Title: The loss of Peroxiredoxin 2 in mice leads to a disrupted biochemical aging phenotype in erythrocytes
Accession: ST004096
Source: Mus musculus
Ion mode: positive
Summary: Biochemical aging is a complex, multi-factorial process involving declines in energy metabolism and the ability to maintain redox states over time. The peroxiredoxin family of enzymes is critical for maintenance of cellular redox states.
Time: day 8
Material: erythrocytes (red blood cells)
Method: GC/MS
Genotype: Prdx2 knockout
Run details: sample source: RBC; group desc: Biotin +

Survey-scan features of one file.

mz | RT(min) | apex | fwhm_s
60.1 | 14.71 | 1.2e5 | 2
316.3 | 14.71 | 9.6e4 | 2
462.3 | 14.71 | 8.0e4 | 2
309.3 | 14.71 | 6.8e4 | 2
310.7 | 14.71 | 6.6e4 | 3
114.2 | 14.72 | 2.2e5 | 2
180.2 | 14.72 | 2.1e5 | 2
351.4 | 14.72 | 2.0e5 | 1
54.1 | 14.72 | 1.9e5 | 3
140.2 | 14.72 | 1.8e5 | 2
312.3 | 14.72 | 1.4e5 | 2
243.9 | 14.72 | 1.2e5 | 2
237.7 | 14.72 | 1.2e5 | 2
317.2 | 14.72 | 1.0e5 | 2
225.1 | 14.72 | 9.4e4 | 2
430.3 | 14.72 | 8.9e4 | 3
452.0 | 14.72 | 6.9e4 | 2
295.3 | 14.72 | 6.8e4 | 3
320.5 | 14.72 | 6.7e4 | 2
278.4 | 14.72 | 6.1e4 | 2
254.1 | 14.72 | 2.4e5 | 1
456.7 | 14.72 | 2.4e5 | 2
182.3 | 14.72 | 2.4e5 | 1
232.3 | 14.72 | 2.3e5 | 2
66.2 | 14.72 | 2.3e5 | 2
210.2 | 14.72 | 2.3e5 | 2
89.9 | 14.72 | 2.2e5 | 2
65.1 | 14.72 | 2.1e5 | 2
235.3 | 14.72 | 2.1e5 | 2
242.1 | 14.72 | 2.0e5 | 1
243.3 | 14.72 | 1.9e5 | 2
315.3 | 14.72 | 1.9e5 | 1
365.3 | 14.72 | 1.7e5 | 2
285.3 | 14.72 | 1.7e5 | 1
284.2 | 14.72 | 1.6e5 | 2
250.2 | 14.72 | 1.5e5 | 2
269.4 | 14.72 | 1.5e5 | 1
287.3 | 14.72 | 1.5e5 | 1
272.4 | 14.72 | 1.5e5 | 2
226.8 | 14.72 | 1.5e5 | 2
401.3 | 14.72 | 1.5e5 | 2
102.1 | 14.72 | 1.3e5 | 2
442.3 | 14.72 | 1.3e5 | 1
87.1 | 14.72 | 1.3e5 | 2
345.1 | 14.72 | 1.2e5 | 1
240.2 | 14.72 | 1.2e5 | 1
289.2 | 14.72 | 1.2e5 | 2
323.5 | 14.72 | 1.1e5 | 2
363.2 | 14.72 | 1.1e5 | 2
322.9 | 14.72 | 1.1e5 | 1
461.4 | 14.72 | 1.1e5 | 2
224.1 | 14.72 | 1.0e5 | 1
286.4 | 14.72 | 9.7e4 | 1
441.0 | 14.72 | 9.2e4 | 2
223.2 | 14.72 | 9.1e4 | 3
322.0 | 14.72 | 9.0e4 | 1
348.6 | 14.72 | 8.5e4 | 2
416.4 | 14.72 | 7.6e4 | 1
349.2 | 14.72 | 7.5e4 | 2
435.4 | 14.72 | 6.7e4 | 2
346.6 | 14.72 | 6.3e4 | 2
440.0 | 14.72 | 5.8e4 | 1
252.9 | 14.73 | 2.1e5 | 2
239.2 | 14.73 | 2.0e5 | 1
349.8 | 14.73 | 1.9e5 | 1
258.3 | 14.73 | 1.7e5 | 2
226.1 | 14.73 | 1.7e5 | 1
244.3 | 14.73 | 1.6e5 | 2
184.1 | 14.73 | 1.5e5 | 2
364.9 | 14.73 | 1.4e5 | 2
251.2 | 14.73 | 1.3e5 | 2
298.4 | 14.73 | 1.2e5 | 2
428.6 | 14.73 | 1.1e5 | 3
268.2 | 14.73 | 1.0e5 | 2
271.4 | 14.73 | 1.0e5 | 1
455.5 | 14.73 | 9.6e4 | 2
345.5 | 14.73 | 9.3e4 | 2
416.0 | 14.73 | 8.6e4 | 2
321.4 | 14.73 | 6.4e4 | 2
64.2 | 14.73 | 6.0e4 | 2
238.5 | 14.73 | 6.0e4 | 2
151.6 | 14.73 | 1.7e5 | 1
251.9 | 14.73 | 7.2e4 | 3
401.1 | 14.73 | 6.5e4 | 2
343.1 | 14.74 | 1.2e5 | 4
212.8 | 14.74 | 5.8e4 | 2
72.3 | 14.74 | 2.6e5 | 2
415.1 | 14.75 | 1.0e5 | 1
137.5 | 14.75 | 7.3e4 | 1
176.5 | 14.75 | 7.3e4 | 2
118.5 | 14.76 | 8.8e4 | 5
265.1 | 14.77 | 1.2e5 | 5
430.1 | 14.78 | 8.9e4 | 9
324.2 | 14.78 | 6.0e4 | 2
177.1 | 14.78 | 1.3e5 | 3
326.4 | 14.78 | 8.7e4 | 2
197.3 | 14.78 | 6.4e4 | 1
219.8 | 14.78 | 5.8e4 | 1
54.4 | 14.79 | 7.5e4 | 2
295.3 | 14.79 | 6.4e4 | 3
400.9 | 14.79 | 6.3e4 | 2
205.9 | 14.79 | 2.2e5 | 2
220.9 | 14.79 | 1.0e5 | 3
299.4 | 14.79 | 7.0e4 | 1
369.3 | 14.80 | 9.0e4 | 2
97.3 | 14.80 | 9.0e4 | 4
415.1 | 14.80 | 7.5e4 | 2
107.3 | 14.80 | 6.2e4 | 3
269.2 | 14.80 | 7.2e4 | 2
149.4 | 14.80 | 6.5e4 | 1
222.2 | 14.81 | 8.9e4 | 1
266.1 | 14.81 | 8.4e4 | 4
96.9 | 14.82 | 8.2e4 | 4
77.2 | 14.83 | 6.5e4 | 6
329.2 | 14.83 | 8.2e4 | 2
149.1 | 14.83 | 9.9e4 | 2
203.2 | 14.83 | 6.3e4 | 2
327.5 | 14.83 | 6.1e4 | 2
189.2 | 14.83 | 6.1e4 | 2
205.8 | 14.84 | 1.3e5 | 3
202.4 | 14.84 | 5.8e4 | 2
94.4 | 14.84 | 7.3e4 | 2
220.3 | 14.84 | 5.8e4 | 2
205.2 | 14.85 | 1.6e5 | 12
132.2 | 14.85 | 1.1e5 | 1
278.9 | 14.85 | 7.9e4 | 2
279.8 | 14.85 | 5.8e4 | 3
176.8 | 14.85 | 8.2e4 | 2
269.2 | 14.85 | 5.8e4 | 3
326.1 | 14.86 | 7.6e4 | 3
354.9 | 14.86 | 9.0e4 | 1
285.1 | 14.86 | 6.3e4 | 1
268.2 | 14.87 | 7.8e4 | 2
220.7 | 14.87 | 7.8e4 | 1
71.2 | 14.87 | 7.2e4 | 2
145.4 | 14.88 | 9.3e4 | 3
414.8 | 14.88 | 9.2e4 | 2
129.2 | 14.88 | 9.0e4 | 3
118.8 | 14.88 | 8.8e4 | 6
299.2 | 14.88 | 6.8e4 | 1
163.1 | 14.89 | 6.4e4 | 4
266.8 | 14.90 | 8.8e4 | 1
431.3 | 14.90 | 7.7e4 | 2
357.2 | 14.90 | 7.1e4 | 2
116.7 | 14.91 | 8.9e4 | 2
204.1 | 14.91 | 7.8e4 | 4
134.0 | 14.91 | 7.0e4 | 9
430.0 | 14.91 | 7.0e4 | 2
313.3 | 14.91 | 6.1e4 | 2
204.5 | 14.92 | 9.9e4 | 5
146.3 | 14.92 | 1.1e5 | 2
210.2 | 14.92 | 8.3e4 | 2
269.1 | 14.92 | 7.4e4 | 1
299.2 | 14.92 | 6.6e4 | 5
134.2 | 14.92 | 5.9e4 | 2
429.1 | 14.93 | 2.2e5 | 2
355.4 | 14.93 | 8.0e4 | 2
79.1 | 14.93 | 6.2e4 | 4
96.6 | 14.93 | 8.8e4 | 3
129.1 | 14.93 | 7.3e4 | 2
251.1 | 14.93 | 6.0e4 | 4
324.0 | 14.93 | 5.7e4 | 1
78.2 | 14.94 | 5.9e4 | 3
119.1 | 14.95 | 1.1e5 | 2
189.2 | 14.95 | 5.8e4 | 2
219.1 | 14.95 | 6.7e4 | 1
115.0 | 14.95 | 5.8e4 | 1
278.8 | 14.96 | 8.7e4 | 2
177.1 | 14.96 | 8.5e4 | 4
324.5 | 14.96 | 7.4e4 | 1
132.3 | 14.97 | 8.7e4 | 4
190.1 | 14.97 | 8.2e4 | 1
328.0 | 14.97 | 6.6e4 | 5
76.1 | 14.97 | 5.8e4 | 2
194.1 | 14.98 | 7.7e4 | 8
415.1 | 14.98 | 1.2e5 | 2
416.2 | 14.98 | 6.3e4 | 1
204.4 | 14.99 | 7.9e4 | 2
210.1 | 14.99 | 6.5e4 | 1
313.2 | 14.99 | 6.0e4 | 3
428.9 | 14.99 | 1.3e5 | 2
146.0 | 14.99 | 8.5e4 | 4
97.2 | 14.99 | 8.2e4 | 1
161.2 | 14.99 | 7.8e4 | 2
131.3 | 14.99 | 6.5e4 | 1
129.0 | 15.00 | 1.4e5 | 2
135.1 | 15.00 | 1.2e5 | 5
81.1 | 15.00 | 8.5e4 | 3
339.1 | 15.00 | 6.3e4 | 2
109.0 | 15.00 | 5.9e4 | 2
279.5 | 15.00 | 6.3e4 | 2
343.1 | 15.00 | 1.2e5 | 3
176.8 | 15.01 | 6.5e4 | 3
340.5 | 15.01 | 1.5e5 | 3
69.1 | 15.01 | 7.3e4 | 3
279.9 | 15.01 | 5.8e4 | 3
266.4 | 15.02 | 7.9e4 | 2
93.3 | 15.02 | 7.4e4 | 2
489.2 | 15.03 | 6.5e4 | 1
285.1 | 15.03 | 6.4e4 | 2
